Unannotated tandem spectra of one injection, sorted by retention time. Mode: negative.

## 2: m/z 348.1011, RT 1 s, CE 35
304.0480  0.830
207.1142  1.000

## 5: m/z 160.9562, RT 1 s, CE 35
125.0587  1.000

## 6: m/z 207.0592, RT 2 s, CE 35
189.0776  0.083
173.1842  1.000
163.0531  0.390
160.9651  0.024
134.1134  0.028

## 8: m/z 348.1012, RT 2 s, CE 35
304.0253  0.752
207.0635  1.000

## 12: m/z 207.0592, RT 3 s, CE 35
189.1080  0.128
173.0607  1.000
163.0272  0.374
74.0693  0.378

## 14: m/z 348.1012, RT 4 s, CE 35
304.0562  0.800
207.0418  1.000

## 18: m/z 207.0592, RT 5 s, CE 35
189.0423  0.084
173.0825  1.000
163.0214  0.251
134.1438  0.031
73.9903  0.300

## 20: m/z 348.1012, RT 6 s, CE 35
304.1053  0.810
207.0719  1.000

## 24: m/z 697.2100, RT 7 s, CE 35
652.7292  0.058
651.9865  0.021
639.7835  0.024
618.6653  0.101
592.9687  0.214
581.5468  0.049
574.8309  0.066
558.5104  0.023
537.9633  0.101
494.2722  0.036
377.0998  0.038
347.9868  1.000
346.7078  0.030
304.1219  0.143
207.0632  0.417

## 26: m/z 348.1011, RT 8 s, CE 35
304.0492  0.857
207.1369  1.000

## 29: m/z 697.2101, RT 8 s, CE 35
652.9340  0.038
650.5059  0.088
629.8418  0.030
618.5900  0.143
593.3803  0.057
574.6359  0.028
570.8886  0.042
564.7797  0.023
541.7941  0.023
541.0645  0.049
538.2166  0.020
519.8487  0.031
385.1784  0.028
362.1439  0.024
349.3049  0.049
348.0090  1.000
347.3109  0.202
329.3069  0.036
304.2399  0.351
286.1603  0.040
270.2734  0.058
241.8672  0.034
207.0829  0.507

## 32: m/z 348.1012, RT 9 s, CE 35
304.0637  0.818
207.0462  1.000

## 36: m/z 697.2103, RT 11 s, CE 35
675.1575  0.023
658.2194  0.030
653.0760  0.038
652.4419  0.066
628.6019  0.027
625.2188  0.071
619.1436  0.143
592.8809  0.118
580.1376  0.025
541.2002  0.021
538.0837  0.059
478.3879  0.022
415.7168  0.025
347.9755  1.000
347.2856  0.162
321.2434  0.045
304.1006  0.358
207.1460  0.670

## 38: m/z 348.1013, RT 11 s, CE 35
304.0282  0.860
207.0861  1.000

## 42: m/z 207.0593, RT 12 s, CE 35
189.1511  0.094
173.0416  1.000
163.0485  0.325
134.1148  0.036
74.0541  0.430

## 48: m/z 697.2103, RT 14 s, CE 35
663.0914  0.050
639.7821  0.038
628.5062  0.033
618.6999  0.027
609.3994  0.023
607.4418  0.025
593.2199  0.044
592.5407  0.033
582.1983  0.022
576.9453  0.047
566.7611  0.035
537.9493  0.106
504.3019  0.034
494.1773  0.020
361.7112  0.022
347.8975  1.000
336.9776  0.033
336.2052  0.020
304.1390  0.288
207.1452  0.253

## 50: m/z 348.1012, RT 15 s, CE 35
304.0972  0.840
207.0783  1.000

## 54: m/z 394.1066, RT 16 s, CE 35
377.0427  0.297
360.1595  0.277
349.9989  0.136
347.8296  1.000
330.8382  0.123
207.0941  0.333
173.9059  0.214

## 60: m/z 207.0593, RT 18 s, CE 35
189.0664  0.122
173.0561  1.000
164.1253  0.022
162.9761  0.516
134.1557  0.031
84.0172  0.020
74.0107  0.328

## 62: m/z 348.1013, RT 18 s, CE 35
304.0694  0.817
207.0593  1.000

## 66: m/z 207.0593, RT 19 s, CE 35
189.1729  0.112
173.0331  1.000
163.0306  0.321
134.1517  0.031
84.0370  0.028
74.0382  0.376

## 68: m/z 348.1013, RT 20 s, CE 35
304.0926  0.845
207.1541  1.000

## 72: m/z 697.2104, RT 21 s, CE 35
678.0287  0.040
653.0388  0.161
650.8972  0.036
639.1122  0.057
618.8614  0.188
592.6923  0.150
581.7612  0.025
541.1940  0.025
537.8637  0.023
525.6869  0.025
515.5078  0.028
501.4305  0.028
494.1953  0.038
460.1639  0.042
405.3212  0.049
391.0515  0.055
387.9226  0.036
347.9506  1.000
347.3473  0.247
304.2767  0.355
233.1567  0.076
207.1306  0.562

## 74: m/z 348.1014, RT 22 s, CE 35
304.0480  0.765
207.0939  1.000

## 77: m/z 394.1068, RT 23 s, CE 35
376.9744  0.114
376.2790  0.104
371.9373  0.182
366.7748  0.172
350.9684  0.152
349.9207  0.210
349.2951  1.000
348.0862  0.780
320.1034  0.237
219.8662  0.191
127.8281  0.076

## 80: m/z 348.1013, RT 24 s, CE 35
304.0395  0.788
207.0718  1.000

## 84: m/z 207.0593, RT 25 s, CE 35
189.1084  0.107
173.1362  1.000
162.9805  0.266
134.1005  0.023
84.0284  0.026
74.0976  0.355

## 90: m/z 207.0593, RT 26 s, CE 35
189.1630  0.108
173.1534  1.000
163.0310  0.392
134.0566  0.025
74.0459  0.316

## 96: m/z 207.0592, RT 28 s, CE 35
189.1784  0.095
173.0672  1.000
162.9837  0.414
134.1254  0.040
84.0612  0.029
74.0854  0.395

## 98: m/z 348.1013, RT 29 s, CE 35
304.0750  0.770
207.0961  1.000

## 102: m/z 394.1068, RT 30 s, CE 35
351.1549  0.659
348.9566  0.747
348.0444  1.000
336.9340  0.376
336.1520  0.232
293.2071  0.279

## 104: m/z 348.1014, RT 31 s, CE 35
304.0600  0.798
207.0776  1.000

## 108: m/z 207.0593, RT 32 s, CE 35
189.1169  0.099
180.1113  0.022
173.1543  1.000
163.0171  0.375
134.1394  0.025
73.9815  0.367
72.0896  0.023

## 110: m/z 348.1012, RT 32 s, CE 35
304.1581  0.818
207.0752  1.000

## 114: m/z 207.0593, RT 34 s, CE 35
189.0621  0.075
173.1485  1.000
163.0150  0.375
134.0985  0.027
84.0255  0.020
73.9774  0.389

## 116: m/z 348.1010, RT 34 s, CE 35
304.0575  0.834
207.0467  1.000

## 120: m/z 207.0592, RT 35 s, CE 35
189.0986  0.081
173.0405  1.000
162.9736  0.413
84.0331  0.023
73.9957  0.340
72.0284  0.023

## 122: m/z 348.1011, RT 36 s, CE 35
304.0667  0.794
207.0475  1.000

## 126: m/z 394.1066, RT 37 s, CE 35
377.0419  0.132
349.8408  0.472
347.8183  1.000
221.1649  0.074
170.0508  0.108

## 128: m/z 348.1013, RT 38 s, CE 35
304.0595  0.833
207.0294  1.000

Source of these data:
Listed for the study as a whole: Jatropha curcas, blank sample
Mass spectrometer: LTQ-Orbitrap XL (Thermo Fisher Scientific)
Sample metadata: isolate: KDRI2022_SE15_JC0001; organism: Jatropha curcas; tissue: fruit; dev stage: stage 1 (female flower-buds)
Study: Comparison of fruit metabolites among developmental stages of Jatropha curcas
